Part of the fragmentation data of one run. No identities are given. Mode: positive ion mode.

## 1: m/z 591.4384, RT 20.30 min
55.0551 (43), 57.0708 (100), 69.0706 (44), 71.0863 (61), 81.0707 (57), 83.0861 (36), 85.1020 (35), 95.0859 (52), 109.1013 (53), 133.9620 (30), 168.8760 (31), 214.1073 (34), 532.5972 (35)

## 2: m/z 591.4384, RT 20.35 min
57.0706 (100), 69.0711 (81), 81.0705 (90), 85.1019 (58), 89.0600 (72), 95.0859 (73), 109.1020 (58), 263.2545 (74), 338.0919 (80)

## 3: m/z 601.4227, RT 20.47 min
83.0864 (97), 156.1350 (90), 202.1864 (100), 426.7967 (95)

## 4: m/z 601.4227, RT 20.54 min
148.0609 (96), 280.0304 (97), 351.7794 (98), 523.1472 (100)

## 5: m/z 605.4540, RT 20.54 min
57.0707 (100), 69.0707 (98), 95.0864 (68), 128.0789 (37), 258.1540 (45), 410.8932 (43)

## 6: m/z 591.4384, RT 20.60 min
61.9187 (81), 168.0571 (77), 244.2350 (88), 278.1819 (100), 371.0943 (92), 397.7515 (89), 580.3007 (99)

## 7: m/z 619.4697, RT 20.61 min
59.8927 (84), 122.9210 (92), 256.9792 (92), 392.4810 (100), 424.1684 (86)

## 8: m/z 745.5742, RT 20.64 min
60.0817 (7), 86.0970 (26), 87.1004 (2), 124.9999 (16), 184.0732 (100), 185.0770 (8)

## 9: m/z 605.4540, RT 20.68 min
53.9312 (60), 57.0707 (91), 69.0708 (66), 73.0294 (74), 81.0701 (63), 83.0859 (64), 95.0859 (85), 109.1016 (100), 121.9401 (68), 494.0271 (69)

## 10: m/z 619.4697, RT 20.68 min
219.0257 (100), 289.0807 (88), 304.2511 (95), 576.9110 (90)

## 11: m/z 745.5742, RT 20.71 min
60.0816 (5), 71.0738 (3), 86.0970 (27), 87.1003 (2), 104.1073 (2), 124.9999 (16), 184.0732 (100), 185.0766 (8)

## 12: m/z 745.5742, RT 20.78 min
60.0817 (8), 69.0706 (3), 81.0703 (3), 86.0970 (27), 87.1001 (4), 95.0856 (2), 102.0178 (2), 109.1010 (2), 119.1021 (2), 124.9998 (16), 125.0075 (3), 184.0732 (100), 185.0764 (9), 227.7782 (5), 281.0906 (2), 289.3208 (2), 501.3301 (2), 546.4792 (2)

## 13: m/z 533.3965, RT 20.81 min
55.0189 (42), 57.0707 (65), 58.0836 (38), 73.0291 (34), 222.1392 (49), 263.1634 (100), 433.1529 (51), 467.9093 (37)

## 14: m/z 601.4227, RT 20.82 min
57.0707 (100), 68.0674 (54), 71.0862 (64), 97.1014 (62), 143.9800 (54), 143.9937 (48), 181.9447 (72), 194.8431 (50), 203.0717 (51), 246.7215 (58), 296.1352 (52), 379.4440 (56), 593.4657 (60)

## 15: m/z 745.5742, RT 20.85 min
60.0816 (4), 69.0708 (7), 86.0970 (26), 124.9998 (16), 184.0731 (100), 185.0766 (9), 227.7911 (4), 246.9498 (4), 377.2266 (5)

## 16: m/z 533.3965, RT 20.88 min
57.0707 (67), 90.0628 (44), 109.1013 (72), 263.1639 (100), 276.7884 (57), 433.1520 (84)

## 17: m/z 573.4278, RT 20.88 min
53.2777 (6), 58.1537 (6), 61.4555 (5), 62.3839 (5), 71.3442 (100), 97.7030 (12), 97.7094 (11), 119.4488 (6), 219.4618 (6), 414.8860 (6), 540.7555 (6)

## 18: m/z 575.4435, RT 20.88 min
55.0553 (51), 56.0787 (34), 57.0708 (44), 81.0704 (91), 83.0864 (53), 95.0859 (100), 109.1015 (57), 125.0771 (36), 145.9765 (36), 194.8218 (39), 207.0990 (71), 283.2647 (68), 337.3121 (35), 375.7964 (37)

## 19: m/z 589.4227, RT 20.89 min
60.0896 (56), 117.9153 (66), 193.0128 (79), 319.1547 (100), 399.7450 (64), 558.6006 (64)

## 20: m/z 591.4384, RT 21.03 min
52.9938 (79), 57.0707 (88), 69.0706 (93), 69.0743 (79), 71.0861 (100), 95.0858 (80), 103.9595 (89), 109.1016 (82), 128.9104 (67)

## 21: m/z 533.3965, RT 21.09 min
57.0707 (54), 80.9609 (31), 87.0441 (28), 149.0598 (40), 163.1115 (80), 164.1153 (100), 175.7907 (32), 263.1632 (77)

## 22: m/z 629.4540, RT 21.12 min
71.0856 (86), 152.1127 (81), 227.1995 (92), 399.0332 (100)

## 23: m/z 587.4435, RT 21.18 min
50.9949 (57), 69.0707 (100), 100.0096 (59), 268.7144 (57), 462.9551 (72), 539.6038 (59)

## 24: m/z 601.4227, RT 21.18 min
55.0549 (39), 57.0709 (27), 67.0550 (50), 69.0707 (55), 81.0706 (98), 83.0863 (51), 93.0700 (28), 95.0861 (100), 97.1014 (33), 109.1012 (50), 231.9690 (28), 440.3396 (28), 511.0253 (28)

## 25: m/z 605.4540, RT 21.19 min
57.0708 (72), 69.0706 (41), 82.0131 (32), 265.1797 (33), 517.4572 (100), 588.1447 (32)

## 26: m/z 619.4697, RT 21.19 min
95.0861 (100), 125.1434 (52), 232.0725 (62), 391.7861 (61), 392.1722 (70), 552.1058 (60), 588.8245 (70)

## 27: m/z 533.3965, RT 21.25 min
57.0707 (100), 107.0492 (8), 143.0165 (8), 147.9487 (6), 179.1065 (34), 256.2074 (6), 263.1646 (10)

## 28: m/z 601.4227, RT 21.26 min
57.0707 (51), 67.0550 (99), 81.0705 (55), 89.0601 (85), 95.0859 (100), 109.1016 (55), 266.9818 (58), 343.0847 (51)

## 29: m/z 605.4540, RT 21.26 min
55.0551 (61), 57.0709 (88), 67.0552 (52), 69.0707 (39), 71.0863 (63), 78.0748 (27), 81.0705 (79), 83.0863 (40), 85.1017 (28), 95.0862 (100), 109.1011 (44), 110.8683 (27), 135.1162 (29), 346.3297 (32), 388.2213 (29), 453.3074 (32), 468.2083 (32)

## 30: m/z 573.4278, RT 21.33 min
57.0708 (100), 71.0862 (66), 95.0860 (74), 116.9941 (61), 123.8566 (51), 318.9523 (59), 446.7588 (60), 492.9025 (61)

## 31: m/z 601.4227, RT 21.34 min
57.0709 (79), 81.0705 (100), 141.1093 (61), 309.2966 (63), 506.5525 (67), 520.7034 (70), 560.3880 (95)

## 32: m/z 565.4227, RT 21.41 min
57.0708 (6), 69.0706 (5), 72.0292 (5), 80.9014 (5), 102.9196 (5), 281.2949 (16), 282.2787 (100), 309.3264 (12), 310.3100 (87), 329.7029 (6), 442.8456 (6)

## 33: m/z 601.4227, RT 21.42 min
89.0604 (77), 95.0858 (100), 188.0717 (48), 233.1150 (66), 257.7508 (48), 407.7832 (48), 471.8603 (50), 512.9941 (45), 547.0848 (46)

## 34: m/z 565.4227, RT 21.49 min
57.0708 (3), 61.0769 (3), 281.2947 (15), 282.2788 (100), 299.3052 (3), 309.3263 (15), 310.3102 (88), 327.3366 (3)

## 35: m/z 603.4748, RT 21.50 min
81.0708 (63), 95.0860 (100), 135.8425 (68), 135.8549 (59), 234.7854 (79)

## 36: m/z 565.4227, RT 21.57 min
57.0707 (7), 58.9507 (2), 61.0770 (2), 69.0707 (2), 81.0705 (3), 85.1019 (3), 95.0862 (3), 281.2945 (19), 282.2788 (100), 299.3057 (5), 309.3265 (16), 310.2740 (5), 310.3100 (100), 313.3070 (2), 452.1992 (2), 472.3827 (3), 508.6022 (2), 539.7179 (2)

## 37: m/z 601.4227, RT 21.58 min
57.0708 (100), 58.9991 (55), 81.0706 (67), 89.0600 (73), 189.9379 (66), 255.2182 (56), 381.8791 (55)

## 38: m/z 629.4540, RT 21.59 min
351.9149 (87), 363.0534 (87), 386.2969 (88), 402.3563 (100)

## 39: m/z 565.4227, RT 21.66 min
71.0861 (8), 118.0085 (9), 165.0550 (10), 270.7359 (7), 281.2938 (16), 282.2788 (92), 294.7614 (7), 309.3265 (20), 310.3102 (100)

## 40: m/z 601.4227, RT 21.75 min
89.0601 (100), 141.9492 (44), 154.1788 (41), 393.1946 (50), 427.2339 (48), 435.8658 (52), 512.3773 (54)

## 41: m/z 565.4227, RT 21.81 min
51.0422 (15), 57.0709 (21), 67.0550 (19), 95.0859 (21), 177.9680 (16), 218.1198 (19), 240.7303 (17), 282.2786 (100), 310.2788 (18), 310.3077 (77), 436.4900 (15)

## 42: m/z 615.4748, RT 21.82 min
81.0706 (25), 84.9118 (100), 226.7755 (23), 304.9603 (24), 335.1528 (32), 457.7137 (21)

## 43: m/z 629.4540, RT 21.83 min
106.0115 (85), 132.9285 (86), 203.8815 (100), 371.3381 (88)

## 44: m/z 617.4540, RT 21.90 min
80.0341 (43), 86.0969 (100), 86.9091 (69), 138.1318 (46), 512.8664 (51), 537.6534 (53), 572.6392 (48)

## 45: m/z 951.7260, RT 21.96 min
73.9829 (64), 106.9619 (63), 504.7307 (71), 552.8865 (100), 570.3970 (69), 583.3508 (70)

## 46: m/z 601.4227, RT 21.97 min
53.0769 (73), 66.9032 (77), 89.0603 (100), 95.0859 (84), 156.1371 (82), 161.9719 (81)

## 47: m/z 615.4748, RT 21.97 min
79.9975 (29), 84.9117 (68), 89.0603 (56), 95.0861 (33), 98.9426 (30), 111.1077 (36), 247.1297 (100), 272.8985 (36), 335.1524 (35)

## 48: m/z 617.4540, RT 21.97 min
57.0707 (40), 67.0550 (32), 69.0707 (35), 86.0969 (100), 86.9088 (40), 95.0861 (32), 394.4098 (36)

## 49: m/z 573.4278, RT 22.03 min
98.9192 (82), 154.9557 (84), 288.2256 (88), 409.0798 (100), 485.3522 (93)

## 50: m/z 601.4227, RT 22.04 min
53.0800 (94), 79.9088 (99), 233.9998 (100), 497.2350 (97), 519.5563 (98)

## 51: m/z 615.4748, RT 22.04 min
57.0708 (40), 59.9009 (30), 78.8804 (36), 84.9117 (100), 85.0708 (32), 85.0764 (34), 85.1018 (44), 95.0861 (68), 106.0868 (34), 247.1304 (35), 334.3801 (38), 390.4067 (35)

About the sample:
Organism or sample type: Homo sapiens
Mass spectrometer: Q Exactive Plus
Extract: MTBE/methanol
Material: blood plasma
Title: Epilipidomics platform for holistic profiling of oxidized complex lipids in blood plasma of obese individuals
